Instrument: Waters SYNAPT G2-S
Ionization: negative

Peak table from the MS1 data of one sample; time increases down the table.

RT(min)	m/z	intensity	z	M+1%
0.80	436.962	1.3e3	-	-
0.80	480.942	1.3e3	-	-
0.80	619.039	1.0e3	-	-
0.80	864.998	8.8e2	-	-
0.80	191.357	8.2e2	-	-
0.80	191.468	7.2e2	-	-
0.80	597.044	7.0e2	-	-
0.80	1087.295	5.8e2	-	-
0.80	656.997	4.6e2	-	-
0.82	458.959	3.7e3	1	13
0.82	427.011	3.2e3	-	-
0.82	391.033	1.5e3	-	-
0.82	464.967	1.1e3	-	-
0.82	261.007	7.6e2	-	-
0.82	359.158	6.8e2	-	-
0.82	695.191	6.6e2	-	-
0.82	348.925	6.5e2	-	-
0.82	339.033	6.4e2	-	-
0.82	326.943	5.8e2	-	-
0.82	426.070	5.1e2	-	-
0.84	489.075	3.2e3	1	16
0.84	103.040	2.9e3	-	-
0.84	505.047	2.3e3	-	-
0.84	565.060	2.0e3	-	-
0.84	310.969	1.9e3	-	-
0.84	251.077	1.6e3	-	-
0.84	346.072	1.6e3	-	-
0.84	317.051	1.3e3	-	-
0.84	348.087	1.1e3	-	-
0.84	209.012	3.3e2	-	-
0.84	274.031	3.0e2	-	-
0.85	183.041	4.7e3	-	-
0.85	127.040	3.8e3	-	-
0.85	271.057	2.0e3	-	-
0.85	290.088	2.0e3	-	-
0.85	140.035	1.9e3	-	-
0.85	347.041	1.8e3	-	-
0.85	267.110	1.5e3	-	-
0.85	435.088	1.4e3	-	-
0.85	200.057	1.3e3	-	-
0.85	206.971	1.2e3	-	-
0.85	111.044	7.5e2	-	-
0.85	207.015	7.0e2	-	-
0.85	213.003	5.2e2	-	-
0.87	297.120	2.8e3	-	-
0.87	256.094	2.5e3	-	-
0.87	690.211	2.4e3	-	-
0.87	187.072	2.2e3	-	-
0.87	373.040	1.7e3	-	-
0.87	195.051	1.7e3	-	-
0.87	381.031	1.5e3	-	-
0.87	145.025	1.5e3	-	-
0.87	333.096	1.2e3	-	-
0.87	389.013	9.0e2	-	-
0.87	397.004	8.5e2	-	-
0.87	161.045	5.8e2	-	-
0.87	203.019	4.5e2	-	-
0.87	150.970	4.2e2	-	-
0.87	260.970	3.5e2	-	-
0.89	210.044	3.8e3	-	-
0.89	189.981	3.5e3	-	-
0.89	174.041	3.2e3	-	-
0.89	473.047	2.3e3	-	-
0.89	111.020	2.1e3	-	-
0.89	211.001	1.9e3	-	-
0.89	165.019	1.8e3	-	-
0.89	206.012	1.4e3	-	-
0.89	313.114	1.4e3	-	-
0.89	225.007	1.2e3	-	-
0.89	182.997	1.2e3	-	-
0.89	135.029	7.6e2	-	-
0.89	217.083	5.5e2	-	-
0.89	252.057	3.9e2	-	-
0.89	171.029	3.7e2	-	-
0.91	124.040	5.3e3	-	-
0.91	389.109	4.2e3	1	21
0.91	160.061	3.3e3	-	-
0.91	113.024	3.1e3	-	-
0.91	218.014	3.0e3	-	-
0.91	205.993	2.6e3	-	-
0.91	206.049	2.3e3	-	-
0.91	173.056	2.3e3	-	-
0.91	141.019	2.2e3	-	-
0.91	130.050	2.1e3	-	-
0.91	131.034	1.8e3	-	-
0.91	284.043	1.7e3	-	-
0.91	168.981	1.5e3	-	-
0.91	248.024	1.1e3	-	-
0.91	390.036	7.9e2	-	-
0.91	307.067	5.9e2	-	-
0.91	114.055	4.0e2	-	-
0.92	343.079	5.3e3	-	-
0.92	247.003	3.2e3	-	-
0.92	268.050	2.4e3	-	-
0.92	151.039	1.9e3	-	-
0.92	244.976	1.9e3	-	-
0.92	133.050	1.8e3	-	-
0.92	234.992	1.2e3	-	-
0.92	610.060	8.7e2	-	-
0.92	172.061	6.1e2	-	-
0.92	351.099	5.7e2	-	-
0.95	347.026	2.9e3	-	-
0.95	108.045	2.9e3	-	-
0.95	435.960	2.8e3	-	-
0.95	252.018	1.7e3	-	-
0.95	184.957	1.3e3	-	-
0.95	497.102	6.2e2	-	-
0.97	369.008	4.5e3	-	-
0.97	343.029	2.3e3	-	-
0.97	384.982	2.2e3	-	-
0.97	306.920	1.9e3	-	-
0.97	402.993	1.9e3	-	-
0.97	417.948	7.2e2	-	-
0.97	284.939	6.7e2	-	-
0.97	440.950	4.5e2	-	-
0.99	338.050	4.7e3	1	12
0.99	245.013	4.5e3	-	-
0.99	467.093	4.1e3	-	-
0.99	219.992	2.8e3	-	-
0.99	206.997	2.5e3	-	-
0.99	232.987	2.4e3	-	-
0.99	173.093	2.2e3	-	-
0.99	216.099	1.9e3	-	-
0.99	322.894	1.9e3	-	-
0.99	424.975	1.3e3	-	-
0.99	633.092	1.1e3	-	-
0.99	295.061	8.6e2	-	-
0.99	131.083	7.3e2	-	-
0.99	380.983	4.0e2	-	-
1.00	281.028	5.4e3	-	-
1.00	611.046	3.8e3	-	-
1.00	368.060	2.7e3	-	-
1.00	331.068	2.2e3	-	-
1.00	297.003	1.5e3	-	-
1.00	406.964	9.7e2	-	-
1.00	477.090	9.4e2	-	-
1.00	399.937	7.6e2	-	-
1.00	266.034	6.3e2	-	-
1.00	336.040	5.6e2	-	-
1.00	249.056	5.5e2	-	-
1.00	292.050	4.0e2	-	-
1.00	290.033	3.0e2	-	-
1.00	406.015	2.9e2	-	-
1.02	418.111	5.0e3	-	-
1.02	419.120	3.4e3	-	-
1.02	170.046	2.9e3	-	-
1.02	144.066	2.4e3	-	-
1.02	150.042	2.3e3	-	-
1.02	302.136	2.0e3	-	-
1.02	145.014	1.8e3	-	-
1.02	435.080	1.1e3	-	-
1.02	102.055	1.0e3	-	-
1.02	417.036	9.7e2	-	-
1.02	258.062	8.7e2	-	-
1.02	305.051	7.4e2	-	-
1.02	400.011	6.9e2	-	-
1.02	223.029	6.6e2	-	-
1.02	340.066	6.0e2	-	-
1.02	141.965	3.8e2	-	-
1.02	306.900	3.6e2	-	-
1.04	472.151	3.4e3	-	-
1.04	315.072	3.0e3	-	-
1.04	188.002	2.8e3	-	-
1.04	151.040	2.8e3	-	-
1.04	194.960	2.7e3	-	-
1.04	187.072	2.3e3	-	-
1.04	470.095	2.3e3	-	-
1.04	181.012	2.1e3	-	-
1.04	615.230	1.6e3	-	-
1.04	190.965	1.5e3	-	-
1.04	324.075	1.2e3	-	-
1.04	191.056	1.1e3	-	-
1.04	131.035	9.1e2	-	-
1.04	234.009	8.6e2	-	-
1.04	341.050	7.6e2	-	-
1.04	246.063	4.8e2	-	-
1.04	109.029	4.7e2	-	-
1.04	126.056	4.3e2	-	-
1.04	324.892	3.4e2	-	-
1.04	290.925	3.0e2	-	-
1.05	381.050	5.2e3	-	-
1.05	113.024	5.1e3	-	-
1.05	236.971	5.0e3	-	-
1.05	142.051	3.8e3	-	-
1.05	173.082	2.8e3	-	-
1.05	189.041	2.7e3	-	-
1.05	100.040	2.3e3	-	-
1.05	321.083	1.9e3	-	-
1.05	186.040	1.5e3	-	-
1.05	133.050	1.4e3	-	-
1.05	236.056	1.0e3	-	-
1.05	383.120	9.9e2	-	-
1.05	259.046	7.4e2	-	-
1.05	499.072	5.6e2	-	-
1.05	291.067	4.7e2	-	-
1.05	294.064	4.2e2	-	-
1.05	356.064	4.0e2	-	-
1.05	146.046	3.7e2	-	-
1.05	397.008	3.2e2	-	-
1.05	515.126	2.9e2	-	-
